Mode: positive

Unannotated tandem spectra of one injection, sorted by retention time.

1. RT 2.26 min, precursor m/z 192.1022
(192.100 | 100) | (181.077 | 9) | (167.953 | 3) | (164.071 | 4) | (150.090 | 10) | (135.046 | 4) | (134.062 | 11) | (122.055 | 4) | (121.087 | 8) | (96.089 | 5) | (86.096 | 6)

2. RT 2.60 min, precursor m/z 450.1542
(450.150 | 100) | (448.204 | 25) | (447.188 | 13) | (403.153 | 12) | (387.136 | 12) | (350.224 | 15) | (342.113 | 11) | (296.100 | 15) | (274.135 | 12) | (267.125 | 12) | (267.070 | 15) | (264.055 | 15) | (259.081 | 11) | (254.092 | 16) | (250.061 | 11) | (248.126 | 11) | (238.020 | 11) | (237.115 | 12) | (237.039 | 19) | (224.071 | 15) | (223.095 | 12) | (222.082 | 17) | (221.061 | 16) | (201.056 | 14) | (199.111 | 12) | (181.141 | 11) | (172.109 | 13) | (162.084 | 15) | (152.069 | 13) | (147.040 | 11) | (136.077 | 17) | (130.063 | 21) | (120.078 | 40) | (96.081 | 11) | (86.096 | 18) | (84.085 | 17)

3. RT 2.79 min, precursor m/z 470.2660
(470.266 | 100) | (468.297 | 6) | (468.256 | 7) | (468.166 | 8) | (454.183 | 6) | (346.187 | 13) | (346.136 | 7) | (345.183 | 32) | (344.178 | 13) | (337.117 | 6) | (323.158 | 6) | (292.090 | 6) | (285.161 | 15) | (272.152 | 9) | (271.148 | 6) | (269.128 | 6) | (257.161 | 6) | (238.101 | 8) | (225.135 | 9) | (217.129 | 5) | (211.122 | 18) | (208.129 | 5) | (202.083 | 7) | (197.103 | 9) | (194.095 | 8) | (193.083 | 9) | (176.081 | 8) | (166.083 | 8) | (157.073 | 5) | (153.072 | 5) | (126.092 | 12) | (125.080 | 7) | (124.077 | 7) | (86.095 | 6) | (85.092 | 5) | (84.046 | 6)

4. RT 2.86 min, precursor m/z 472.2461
(472.245 | 25) | (470.251 | 8) | (434.271 | 5) | (434.198 | 5) | (428.118 | 4) | (373.173 | 5) | (353.058 | 5) | (348.166 | 13) | (348.082 | 5) | (347.159 | 54) | (345.180 | 5) | (340.261 | 5) | (329.128 | 4) | (325.142 | 5) | (304.196 | 5) | (304.175 | 6) | (303.171 | 50) | (269.132 | 5) | (254.117 | 5) | (241.083 | 6) | (228.089 | 4) | (222.138 | 4) | (220.080 | 5) | (218.065 | 5) | (207.067 | 5) | (203.091 | 6) | (190.071 | 4) | (181.107 | 7) | (180.102 | 100) | (175.054 | 5) | (138.089 | 10) | (124.075 | 20) | (121.091 | 8) | (120.078 | 9) | (110.094 | 4) | (95.087 | 4)

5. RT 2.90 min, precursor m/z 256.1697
(238.185 | 3) | (201.197 | 3) | (196.057 | 2) | (175.142 | 4) | (169.197 | 3) | (168.144 | 2) | (168.087 | 17) | (167.087 | 100) | (166.077 | 6) | (165.070 | 27) | (152.063 | 5) | (145.111 | 5) | (135.046 | 3) | (132.955 | 3) | (128.065 | 5) | (123.075 | 4) | (122.068 | 4) | (97.066 | 3) | (81.070 | 4)

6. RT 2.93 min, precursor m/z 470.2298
(470.229 | 13) | (451.215 | 4) | (379.156 | 4) | (378.152 | 7) | (346.149 | 13) | (345.147 | 100) | (286.127 | 4) | (281.133 | 7) | (267.109 | 5) | (266.135 | 6) | (264.104 | 4) | (257.105 | 6) | (255.187 | 4) | (254.103 | 4) | (250.101 | 4) | (244.086 | 5) | (243.091 | 20) | (239.117 | 10) | (238.125 | 6) | (229.161 | 4) | (227.116 | 7) | (218.081 | 4) | (215.082 | 4) | (213.136 | 7) | (213.104 | 17) | (197.105 | 7) | (187.138 | 4) | (181.085 | 4) | (180.098 | 4) | (172.084 | 5) | (167.067 | 5) | (164.069 | 6) | (159.119 | 4) | (137.032 | 4) | (119.086 | 6) | (84.084 | 4)

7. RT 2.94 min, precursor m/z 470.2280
(470.227 | 32) | (468.211 | 3) | (467.228 | 4) | (467.178 | 3) | (454.159 | 2) | (449.181 | 3) | (439.166 | 3) | (379.159 | 4) | (378.154 | 23) | (353.241 | 4) | (347.152 | 5) | (346.144 | 17) | (345.145 | 100) | (344.156 | 3) | (331.110 | 3) | (289.153 | 3) | (287.137 | 4) | (272.126 | 2) | (266.112 | 3) | (244.089 | 2) | (243.083 | 8) | (237.098 | 3) | (229.157 | 3) | (228.124 | 3) | (225.102 | 3) | (219.130 | 3) | (216.078 | 3) | (214.141 | 3) | (213.101 | 6) | (198.065 | 3) | (195.062 | 2) | (180.099 | 3) | (168.074 | 3) | (167.069 | 2) | (141.093 | 3) | (81.035 | 3)

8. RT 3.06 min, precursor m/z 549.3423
(549.343 | 75) | (547.330 | 40) | (487.172 | 3) | (425.264 | 11) | (424.257 | 4) | (423.250 | 7) | (422.245 | 3) | (301.185 | 14) | (300.183 | 48) | (299.176 | 100) | (284.153 | 3) | (273.093 | 3) | (271.146 | 3) | (269.123 | 4) | (268.115 | 3) | (255.157 | 4) | (241.172 | 7) | (239.155 | 4) | (238.151 | 3) | (227.144 | 4) | (226.143 | 7) | (225.135 | 16) | (224.131 | 5) | (223.114 | 3) | (212.112 | 4) | (211.122 | 15) | (210.117 | 5) | (209.107 | 6) | (208.064 | 3) | (197.107 | 10) | (196.095 | 5) | (195.090 | 3) | (168.085 | 5) | (164.067 | 4) | (141.107 | 3) | (136.075 | 6)

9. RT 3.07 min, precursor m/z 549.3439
(549.345 | 48) | (547.326 | 26) | (546.313 | 8) | (483.754 | 5) | (425.261 | 8) | (424.254 | 6) | (423.247 | 7) | (326.100 | 5) | (320.121 | 5) | (318.220 | 5) | (301.183 | 7) | (300.180 | 53) | (299.174 | 100) | (285.160 | 6) | (269.130 | 8) | (267.053 | 5) | (242.177 | 6) | (239.146 | 5) | (227.163 | 5) | (227.142 | 5) | (226.144 | 11) | (225.141 | 15) | (224.133 | 7) | (213.066 | 5) | (212.126 | 5) | (211.127 | 5) | (209.109 | 7) | (206.094 | 5) | (200.062 | 5) | (195.095 | 5) | (166.090 | 5) | (164.070 | 6) | (158.090 | 5) | (136.075 | 7) | (117.068 | 5) | (81.034 | 5)

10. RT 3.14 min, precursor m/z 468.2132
(468.219 | 100) | (446.677 | 11) | (410.204 | 14) | (409.216 | 14) | (408.189 | 27) | (407.209 | 16) | (406.173 | 15) | (355.253 | 10) | (347.133 | 14) | (343.129 | 17) | (338.183 | 14) | (321.151 | 14) | (309.259 | 15) | (287.138 | 11) | (285.103 | 17) | (283.105 | 11) | (278.130 | 13) | (271.103 | 12) | (269.156 | 11) | (261.146 | 15) | (256.119 | 10) | (217.073 | 10) | (215.030 | 11) | (203.110 | 10) | (201.037 | 11) | (199.079 | 18) | (195.134 | 11) | (180.094 | 13) | (177.169 | 12) | (161.128 | 11) | (157.101 | 10) | (154.086 | 10) | (153.055 | 11) | (136.077 | 13) | (129.070 | 11) | (83.085 | 14)

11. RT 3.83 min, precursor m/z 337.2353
(337.238 | 100) | (335.212 | 6) | (322.260 | 9) | (321.258 | 8) | (317.305 | 11) | (265.184 | 9) | (217.156 | 9) | (175.147 | 8) | (173.125 | 9) | (150.056 | 12) | (130.079 | 11) | (84.959 | 12) | (81.070 | 7)

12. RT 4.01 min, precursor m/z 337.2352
(337.233 | 100) | (335.214 | 11) | (335.142 | 6) | (323.146 | 8) | (321.311 | 7) | (299.202 | 8) | (278.045 | 7) | (181.111 | 10) | (169.059 | 6) | (162.040 | 5) | (153.125 | 8)

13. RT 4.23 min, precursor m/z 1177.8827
(787.603 | 3) | (786.595 | 20) | (785.592 | 41) | (784.578 | 4) | (783.581 | 5) | (767.587 | 2) | (393.305 | 2) | (376.297 | 2) | (375.289 | 9) | (373.274 | 3) | (359.288 | 3) | (358.281 | 28) | (357.279 | 100) | (356.258 | 1) | (355.264 | 5) | (339.269 | 7) | (321.255 | 2) | (275.203 | 1) | (263.199 | 2) | (261.183 | 4) | (247.171 | 4) | (243.210 | 3) | (229.194 | 2) | (221.158 | 3) | (215.177 | 5) | (207.138 | 1) | (195.137 | 4) | (187.151 | 2) | (181.123 | 1) | (175.148 | 3) | (173.131 | 1) | (161.130 | 1) | (149.132 | 2) | (147.120 | 2) | (136.121 | 1) | (133.101 | 2)

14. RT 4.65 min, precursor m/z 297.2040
(297.204 | 100) | (295.152 | 10) | (293.162 | 5) | (277.219 | 10) | (275.157 | 6) | (257.206 | 6) | (257.149 | 8) | (237.217 | 6) | (191.079 | 6) | (152.112 | 6) | (112.028 | 10) | (95.082 | 8)

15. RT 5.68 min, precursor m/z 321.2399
(321.236 | 100) | (319.214 | 6) | (307.206 | 6) | (212.026 | 6) | (181.051 | 8) | (109.102 | 8) | (81.069 | 10)

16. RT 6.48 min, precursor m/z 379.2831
(379.280 | 100) | (377.190 | 12) | (333.260 | 11) | (265.101 | 9) | (255.120 | 12) | (169.016 | 10) | (149.012 | 8) | (129.968 | 9) | (124.114 | 14)

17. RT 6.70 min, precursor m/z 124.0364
(124.035 | 100) | (98.011 | 60) | (83.997 | 72)

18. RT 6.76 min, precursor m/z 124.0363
(124.086 | 100) | (124.038 | 12) | (123.076 | 5)

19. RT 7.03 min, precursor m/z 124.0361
(124.087 | 100) | (124.034 | 33)

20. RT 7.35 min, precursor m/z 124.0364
(124.039 | 100) | (108.065 | 15)

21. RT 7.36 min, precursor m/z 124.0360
(124.039 | 100) | (88.005 | 25)

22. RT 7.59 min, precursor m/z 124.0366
(124.087 | 100) | (124.036 | 46) | (123.962 | 7) | (123.088 | 15)

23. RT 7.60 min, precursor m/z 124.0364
(124.087 | 100) | (124.036 | 11) | (123.078 | 5)

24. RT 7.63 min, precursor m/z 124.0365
(124.039 | 100) | (84.043 | 19)

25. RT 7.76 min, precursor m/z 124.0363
(124.086 | 100) | (124.038 | 21) | (123.082 | 12)

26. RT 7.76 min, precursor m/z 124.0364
(124.036 | 100) | (95.057 | 47)

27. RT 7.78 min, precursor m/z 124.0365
(124.035 | 100) | (97.015 | 34) | (88.002 | 21) | (84.054 | 48)

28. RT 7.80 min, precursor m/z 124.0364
(124.035 | 100) | (106.012 | 52)

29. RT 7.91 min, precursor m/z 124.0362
(124.037 | 100) | (83.062 | 19)

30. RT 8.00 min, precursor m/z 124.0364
(124.036 | 100) | (84.053 | 14)

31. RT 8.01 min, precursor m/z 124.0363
(124.086 | 100) | (124.037 | 20) | (123.081 | 12)

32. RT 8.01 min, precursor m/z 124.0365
(124.085 | 100) | (124.039 | 55) | (123.962 | 8) | (123.081 | 5) | (122.973 | 7)

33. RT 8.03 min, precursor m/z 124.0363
(124.032 | 100) | (83.060 | 37)

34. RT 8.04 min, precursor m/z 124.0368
(124.038 | 100) | (83.060 | 51)

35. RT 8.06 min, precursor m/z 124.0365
(83.063 | 100)

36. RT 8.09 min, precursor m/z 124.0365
(124.036 | 100) | (83.063 | 20)

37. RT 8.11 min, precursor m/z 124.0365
(124.037 | 100) | (83.063 | 32)

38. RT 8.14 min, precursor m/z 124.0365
(124.087 | 100) | (124.035 | 13) | (123.963 | 7) | (123.115 | 4) | (123.081 | 7)

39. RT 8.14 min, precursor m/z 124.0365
(124.039 | 100) | (98.005 | 23) | (83.060 | 9)

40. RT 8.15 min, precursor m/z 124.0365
(124.036 | 100) | (83.062 | 24)
